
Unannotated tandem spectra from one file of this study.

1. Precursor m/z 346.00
114.0000 100
84.0000 98
89.0000 89
262.0000 57
103.0000 23
100.0000 17
133.0000 13
115.0000 12
263.0000 12
70.0000 11
131.0000 11
85.0000 10
186.0000 10
163.0000 10

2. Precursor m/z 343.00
98.0000 100
89.0000 68
202.0000 33
290.0000 30
133.0000 29
99.0000 24
71.0000 22
70.0000 18
261.0000 16
84.0000 11
131.0000 9
230.0000 8
100.0000 8
172.0000 8

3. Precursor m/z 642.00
89.0000 100
116.0000 31
188.0000 28
114.0000 20
72.0000 17
117.0000 15
203.0000 12
82.0000 10
172.0000 9
101.0000 9
113.0000 9
90.0000 8
76.0000 7
91.0000 7

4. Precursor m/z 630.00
89.0000 100
133.0000 63
98.0000 58
246.0000 38
72.0000 26
214.0000 24
140.0000 22
131.0000 19
170.0000 18
129.0000 16
228.0000 12
260.0000 12
117.0000 12
172.0000 11

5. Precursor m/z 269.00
89.0000 100
99.0000 77
71.0000 72
82.0000 63
110.0000 62
200.0000 55
115.0000 55
216.0000 47
189.0000 47
84.0000 23
114.0000 23
72.0000 17
98.0000 16
100.0000 16
